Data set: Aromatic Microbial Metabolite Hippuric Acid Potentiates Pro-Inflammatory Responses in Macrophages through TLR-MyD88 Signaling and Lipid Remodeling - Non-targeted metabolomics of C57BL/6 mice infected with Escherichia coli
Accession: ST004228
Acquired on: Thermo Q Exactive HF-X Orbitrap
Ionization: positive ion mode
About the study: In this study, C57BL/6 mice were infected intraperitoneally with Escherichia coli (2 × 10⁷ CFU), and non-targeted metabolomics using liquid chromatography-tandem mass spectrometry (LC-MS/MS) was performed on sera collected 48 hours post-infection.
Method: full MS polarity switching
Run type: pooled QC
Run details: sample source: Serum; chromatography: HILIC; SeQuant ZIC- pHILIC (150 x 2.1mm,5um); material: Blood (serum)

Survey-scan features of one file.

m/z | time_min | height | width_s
251.1283 | 2.81 | 2.2e6 | 7
314.2329 | 2.81 | 1.9e6 | 4
130.0503 | 2.81 | 1.5e6 | 4
229.1551 | 2.81 | 1.2e6 | 6
118.0654 | 2.81 | 1.1e6 | 9
358.2592 | 2.81 | 1.1e6 | 3
133.0863 | 2.81 | 9.0e5 | 36
214.1076 | 2.81 | 8.4e5 | 4
482.1243 | 2.81 | 8.0e5 | 7
384.2747 | 2.81 | 7.4e5 | 4
81.0701 | 2.81 | 7.4e5 | 7
539.0416 | 2.81 | 7.0e5 | 6
188.1286 | 2.81 | 6.7e5 | 12
276.1971 | 2.81 | 6.5e5 | 22
412.3062 | 2.81 | 6.1e5 | 4
223.1697 | 2.81 | 5.8e5 | 9
215.1394 | 2.81 | 5.8e5 | 7
199.0468 | 2.81 | 4.1e5 | 6
428.3740 | 2.81 | 3.4e5 | 17
97.0763 | 2.81 | 3.2e5 | 8
75.3323 | 2.81 | 2.9e5 | 18
135.0637 | 2.83 | 5.2e6 | 7
231.1345 | 2.83 | 3.3e6 | 4
188.0710 | 2.83 | 2.6e6 | 4
209.1177 | 2.83 | 2.5e6 | 7
130.0655 | 2.83 | 2.0e6 | 6
190.0867 | 2.83 | 2.0e6 | 6
152.0710 | 2.83 | 2.0e6 | 6
462.1977 | 2.83 | 1.9e6 | 4
156.0407 | 2.83 | 1.8e6 | 6
248.0704 | 2.83 | 1.8e6 | 6
204.1235 | 2.83 | 1.7e6 | 8
243.1076 | 2.83 | 1.7e6 | 3
159.0921 | 2.83 | 1.7e6 | 4
168.0660 | 2.83 | 1.5e6 | 4
151.0871 | 2.83 | 1.1e6 | 8
286.2016 | 2.83 | 8.6e5 | 4
139.0506 | 2.83 | 7.4e5 | 4
80.0497 | 2.83 | 6.4e5 | 19
478.3298 | 2.83 | 5.8e5 | 20
93.0702 | 2.83 | 5.6e5 | 17
133.1015 | 2.83 | 5.0e5 | 12
122.0604 | 2.83 | 4.9e5 | 15
207.1749 | 2.83 | 4.9e5 | 6
396.3115 | 2.83 | 3.5e5 | 17
209.1542 | 2.83 | 3.4e5 | 56
98.0603 | 2.83 | 3.2e5 | 11
125.0713 | 2.85 | 1.9e6 | 4
177.0875 | 2.85 | 1.9e6 | 6
243.0981 | 2.85 | 1.7e6 | 4
237.1854 | 2.85 | 5.6e5 | 10
332.2435 | 2.85 | 5.0e5 | 7
280.1628 | 2.85 | 4.4e5 | 116
253.1803 | 2.85 | 3.0e5 | 71
116.0709 | 2.87 | 4.4e6 | 7
154.0978 | 2.87 | 2.3e6 | 6
530.2942 | 2.87 | 1.1e6 | 8
279.1344 | 2.87 | 4.7e5 | 10
115.0950 | 2.87 | 4.3e5 | 117
167.0741 | 2.87 | 3.3e5 | 7
248.1684 | 2.88 | 1.6e6 | 10
158.0816 | 2.88 | 1.4e6 | 12
155.0706 | 2.88 | 5.3e5 | 34
195.0770 | 2.88 | 5.2e5 | 6
231.1419 | 2.88 | 4.8e5 | 8
269.1389 | 2.88 | 4.5e5 | 6
120.0448 | 2.88 | 3.8e5 | 7
276.1082 | 2.88 | 3.7e5 | 8
156.1387 | 2.88 | 3.5e5 | 18
261.1452 | 2.88 | 3.4e5 | 4
169.0612 | 2.90 | 5.7e6 | 9
109.0321 | 2.90 | 1.1e6 | 9
263.1031 | 2.90 | 6.4e5 | 9
226.1443 | 2.90 | 6.2e5 | 8
222.0800 | 2.90 | 5.4e5 | 7
154.0633 | 2.90 | 3.8e5 | 6
483.3648 | 2.90 | 2.9e5 | 22
389.1124 | 2.90 | 2.8e5 | 15
277.1036 | 2.92 | 8.7e5 | 8
304.2487 | 2.92 | 8.3e5 | 119
543.0387 | 2.92 | 5.4e5 | 11
134.0815 | 2.92 | 4.3e5 | 13
88.0396 | 2.92 | 3.1e5 | 15
502.3285 | 2.92 | 2.9e5 | 15
111.0444 | 2.92 | 2.8e5 | 25
132.1023 | 2.92 | 2.6e5 | 30
107.0706 | 2.94 | 4.0e5 | 117
548.3617 | 2.94 | 2.6e5 | 12
297.1449 | 2.96 | 1.8e6 | 9
366.1681 | 2.96 | 4.3e5 | 12
571.3603 | 2.96 | 3.4e5 | 7
106.0866 | 2.96 | 2.6e5 | 13
152.1285 | 2.98 | 3.2e6 | 152
233.0925 | 2.98 | 2.4e6 | 9
250.0939 | 2.98 | 1.6e6 | 9
264.2690 | 2.98 | 6.1e5 | 15
412.2101 | 2.98 | 4.7e5 | 15
378.2410 | 2.98 | 4.0e5 | 20
245.1137 | 2.98 | 3.6e5 | 9
153.1278 | 2.98 | 2.7e5 | 37
129.0661 | 2.98 | 2.6e5 | 30
206.0816 | 3.00 | 2.9e6 | 10
380.2566 | 3.00 | 2.2e6 | 18
314.3421 | 3.00 | 9.8e5 | 28
400.2449 | 3.02 | 2.7e5 | 87
212.1031 | 3.03 | 5.0e6 | 6
100.0760 | 3.03 | 1.5e6 | 16
160.0972 | 3.03 | 1.1e6 | 16
151.0618 | 3.03 | 9.9e5 | 9
182.0487 | 3.03 | 3.7e5 | 9
105.1106 | 3.03 | 3.0e5 | 20
213.0939 | 3.03 | 2.9e5 | 18
181.1227 | 3.03 | 2.8e5 | 43
142.0866 | 3.05 | 3.1e6 | 11
496.3194 | 3.05 | 9.4e5 | 16
217.1188 | 3.07 | 2.3e6 | 10
436.1609 | 3.07 | 5.8e5 | 12
302.1240 | 3.07 | 5.1e5 | 11
574.3181 | 3.07 | 4.0e5 | 27
315.3456 | 3.07 | 3.3e5 | 11
258.1705 | 3.07 | 3.3e5 | 18
199.1082 | 3.07 | 2.7e5 | 18
566.3235 | 3.07 | 2.7e5 | 13
114.0917 | 3.09 | 5.8e6 | 13
112.0760 | 3.09 | 2.7e5 | 29
168.1235 | 3.13 | 6.1e6 | 18
55.1483 | 3.13 | 1.8e6 | 8
102.0553 | 3.13 | 7.0e5 | 12
192.0660 | 3.15 | 1.8e6 | 12
146.0604 | 3.15 | 1.3e6 | 12
212.0895 | 3.15 | 4.4e5 | 15
325.3582 | 3.15 | 2.9e5 | 16
134.0274 | 3.16 | 2.9e5 | 10
186.0861 | 3.18 | 4.6e6 | 13
382.2722 | 3.18 | 6.0e5 | 33
75.0555 | 3.18 | 3.9e5 | 21
114.0917 | 3.20 | 5.7e6 | 62
132.0659 | 3.20 | 3.5e6 | 16
217.1076 | 3.20 | 2.0e6 | 63
176.0380 | 3.20 | 4.5e5 | 15
164.0922 | 3.20 | 3.4e5 | 11
90.0553 | 3.22 | 1.1e6 | 21
304.2124 | 3.22 | 4.2e5 | 13
55.1484 | 3.24 | 1.0e6 | 17
337.1498 | 3.24 | 2.8e5 | 11
355.1605 | 3.24 | 2.7e5 | 10
246.1705 | 3.28 | 5.8e6 | 15
113.0348 | 3.30 | 3.8e6 | 6
224.0922 | 3.30 | 3.1e6 | 15
99.0443 | 3.30 | 6.7e5 | 13
182.0817 | 3.30 | 5.3e5 | 13
117.0549 | 3.30 | 5.1e5 | 11
220.1135 | 3.30 | 5.1e5 | 16
324.0922 | 3.30 | 4.3e5 | 18
323.1817 | 3.30 | 3.7e5 | 18
220.1245 | 3.30 | 3.6e5 | 20
141.1138 | 3.31 | 4.4e6 | 10
88.0760 | 3.31 | 3.4e6 | 121
74.0602 | 3.31 | 8.9e5 | 18
229.0824 | 3.31 | 4.1e5 | 12
178.0867 | 3.31 | 3.1e5 | 18
202.1079 | 3.33 | 2.5e6 | 18
332.1516 | 3.33 | 9.1e5 | 11
81.0337 | 3.33 | 5.5e5 | 12
240.0719 | 3.33 | 4.7e5 | 16
236.1134 | 3.33 | 3.0e5 | 85
113.0349 | 3.35 | 3.6e6 | 8
190.1079 | 3.35 | 3.0e6 | 67
214.0914 | 3.35 | 2.5e6 | 109
242.1003 | 3.35 | 1.3e6 | 17
184.0973 | 3.35 | 1.1e6 | 19
136.0761 | 3.35 | 9.2e5 | 15
246.1149 | 3.35 | 7.0e5 | 17
55.0288 | 3.35 | 5.7e5 | 19
111.1172 | 3.35 | 5.5e5 | 169
53.0231 | 3.35 | 5.5e5 | 110
53.0235 | 3.35 | 4.5e5 | 110
55.0292 | 3.35 | 4.4e5 | 20
137.0462 | 3.37 | 5.9e5 | 16
168.0330 | 3.39 | 5.5e5 | 16
126.0223 | 3.39 | 5.4e5 | 13
212.0899 | 3.39 | 4.2e5 | 52
196.0808 | 3.41 | 3.6e5 | 96
173.0674 | 3.45 | 4.0e6 | 13
245.1501 | 3.45 | 8.1e5 | 55
280.1549 | 3.45 | 5.5e5 | 17
318.1361 | 3.45 | 4.5e5 | 19
87.0556 | 3.45 | 3.7e5 | 37
171.0657 | 3.45 | 2.8e5 | 12
193.1341 | 3.46 | 6.5e5 | 151
130.0615 | 3.46 | 5.2e5 | 12
213.0953 | 3.46 | 3.3e5 | 91
171.1496 | 3.48 | 6.6e6 | 27
239.1395 | 3.48 | 6.6e6 | 65
112.0509 | 3.48 | 5.1e5 | 13
154.1230 | 3.48 | 2.7e5 | 27
195.1232 | 3.50 | 6.4e6 | 16
154.0615 | 3.50 | 6.2e5 | 13
286.1039 | 3.50 | 5.3e5 | 15
203.1108 | 3.50 | 3.0e5 | 26
